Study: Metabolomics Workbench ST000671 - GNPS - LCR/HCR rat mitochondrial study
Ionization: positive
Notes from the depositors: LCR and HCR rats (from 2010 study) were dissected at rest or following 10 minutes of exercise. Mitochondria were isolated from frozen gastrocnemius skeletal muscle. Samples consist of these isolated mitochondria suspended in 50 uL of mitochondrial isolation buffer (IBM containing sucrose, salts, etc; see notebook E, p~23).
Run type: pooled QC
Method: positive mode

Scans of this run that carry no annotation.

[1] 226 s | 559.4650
m/z	intensità
559.4700	10000
542.4455	910
542.4248	373
430.3253	1670
430.2996	806
429.3165	2239
428.3143	614
318.1988	823
318.1821	206
317.1883	1769
316.1894	862
166.1004	127
133.0860	228
122.0642	146

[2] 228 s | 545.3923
m/z	intensità
545.3910	10000
319.2359	875
277.2214	815
233.1895	934
165.0873	471
161.1047	311
149.0944	299

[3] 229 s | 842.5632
m/z	intensità
842.5743	10000
824.5967	183
824.5479	1736
824.5266	274
683.4595	166
665.5104	657
184.0850	432
184.0690	690
175.0925	253
133.0885	294

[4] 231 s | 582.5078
m/z	intensità
582.5073	10000
88.1118	3633
88.0766	260

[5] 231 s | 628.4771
m/z	intensità
628.4785	10000
618.3723	76
499.3252	136
471.3319	1070
387.2005	130
359.2053	1578
355.0687	90
277.2129	170
209.1142	151
184.0714	72
177.1115	98
165.0898	240
133.0845	141
121.0637	141

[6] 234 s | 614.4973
m/z	intensità
614.4989	10000
597.4731	1974
577.4179	491
485.3481	2725
473.3775	169
471.3240	1481
359.2074	1677
291.2285	564
277.2100	389
184.0734	366
165.0911	445
133.0879	404
121.0644	161
89.0615	153

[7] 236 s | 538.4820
m/z	intensità
538.4810	10000
88.1119	4180
88.0745	1390

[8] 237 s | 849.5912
m/z	intensità
849.5844	10000
832.6091	3050
832.5175	555
831.5648	554
831.5201	554
813.5394	548
706.5040	511
706.4628	1277
617.3974	478
473.3716	418
184.0697	717
133.0886	333
89.0660	272

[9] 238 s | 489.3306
m/z	intensità
489.3356	10000
472.3410	4075
360.2141	1741
359.2026	869
235.1291	527
210.1195	665
121.0678	505
57.0687	87

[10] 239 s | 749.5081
m/z	intensità
749.5168	10000
277.2130	128
233.1928	235
121.0671	254
89.0644	291

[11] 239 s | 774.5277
m/z	intensità
774.5272	10000
756.5538	4780
756.5090	1349
756.4597	96
740.5370	1626
740.5120	1884
739.4967	190
686.4407	91
633.5126	263
633.4966	175
615.4684	259
493.3892	310
184.0719	2896

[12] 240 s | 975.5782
m/z	intensità
975.5847	10000
945.3411	657
931.3852	122
907.3669	342
886.3803	298
885.3469	199
89.1157	99
88.1153	374
88.0775	50

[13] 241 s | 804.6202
m/z	intensità
804.6157	10000
802.0326	181
787.6191	199
787.5915	1373
786.5051	1867
769.5295	1083
663.4780	378
661.4628	829
657.4108	225
645.4879	673
581.3635	241
417.3686	360
273.1937	168
184.0724	448

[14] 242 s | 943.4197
m/z	intensità
943.4180	10000
905.3402	352
904.8416	728
904.3452	210
902.4230	82
902.3822	247
887.3743	141
886.4029	74
886.3794	421
885.3590	1401
808.3264	71
767.2752	228
100.1156	62
59.0630	227

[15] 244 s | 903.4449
m/z	intensità
887.3738	1632
886.3693	10000
885.3677	2159
883.5393	113
808.3252	886
807.3232	273
768.2935	1127
767.2900	445
730.2777	122
690.2464	411
689.2442	194
650.2158	315
649.2132	213

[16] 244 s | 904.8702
m/z	intensità
904.8760	208
889.3856	126
888.3751	1793
887.3736	10000
886.3702	638
885.3680	713
809.3278	619
808.3251	212
769.2954	704
768.2921	345
691.2505	223
690.2452	176
651.2168	174
650.2158	138

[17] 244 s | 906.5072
m/z	intensità
889.3831	10000
888.3788	1123
887.3692	444
886.3717	671
885.3665	847
811.3375	410
810.3348	261
771.2913	411
770.2905	164
769.2999	188
692.2558	192
691.2546	175
653.2178	163
652.2153	176

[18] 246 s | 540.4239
m/z	intensità
540.4269	10000
411.2779	112
411.2664	76
383.2741	133
299.1480	1423
271.1537	2343
209.1197	165
183.1040	92
177.1049	90
165.0901	380
133.0824	147
121.0644	287
89.0602	105
73.0305	120

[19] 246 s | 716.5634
m/z	intensità
716.5645	10000
699.5423	1725
699.3687	1019
587.4069	309
573.4036	1016
565.2984	408
563.3016	163
559.3907	220
447.2535	207
431.2276	428
417.3755	140
381.1880	134
335.2625	108
119.0872	312

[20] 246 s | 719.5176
m/z	intensità
719.5128	10000
711.0223	724
710.9919	1825
654.9528	1516
265.1255	241
239.1479	76
184.0794	100
184.0663	201
133.0896	342
89.0583	326
57.0746	75

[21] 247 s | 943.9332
m/z	intensità
925.6008	314
905.3610	932
905.3300	1242
902.4012	930
886.3882	3226
886.3468	615
885.3646	10000
807.3174	1467
768.2971	572
767.2842	1144
689.2485	542
321.2463	740
100.1106	310
59.0625	2086

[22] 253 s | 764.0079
m/z	intensità
764.0121	10000
755.4600	122
321.2414	80
295.1678	76
285.1713	188
277.2261	123
277.2038	111
249.0977	105
233.1859	328
221.1492	66
211.1307	97
184.0747	121
121.0705	294
87.0424	104

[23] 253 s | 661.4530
m/z	intensità
661.4600	10000
652.4068	535
319.2650	561
277.2227	174
277.2051	349
89.0602	296

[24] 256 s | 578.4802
m/z	intensità
578.4771	10000
561.3925	5742
449.2734	1181
322.2403	519
279.2333	483
278.2170	1263
184.0783	392
175.1040	383
147.0851	468
134.0946	670
133.0874	1429
100.1129	2293
89.0609	546
83.0893	659

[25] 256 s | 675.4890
m/z	intensità
675.4893	10000
666.9895	1613
610.9230	965
265.1259	381
221.1127	116
184.0706	106
133.0847	450

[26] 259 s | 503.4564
m/z	intensità
503.4589	10000
430.3668	1105
364.3182	157
123.1251	343
123.1148	137

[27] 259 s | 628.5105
m/z	intensità
628.5169	10000
611.4807	2637
499.3475	380
485.3436	3118
359.2073	634
291.2377	1120
177.1160	226
133.0879	294
121.0614	164
89.0612	341
71.0839	72

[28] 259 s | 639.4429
m/z	intensità
639.4414	10000
57.0710	93

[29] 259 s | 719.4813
m/z	intensità
719.4827	10000
659.4077	413
333.2831	73
277.2151	201
184.0764	381
57.0713	91

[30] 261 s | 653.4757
m/z	intensità
653.4833	10000
644.9778	2545
644.9545	6789
588.8803	4864
349.1921	3746
262.9838	3249
221.1505	7950
177.1075	5334
133.0970	1542
133.0842	4625
121.0622	2940
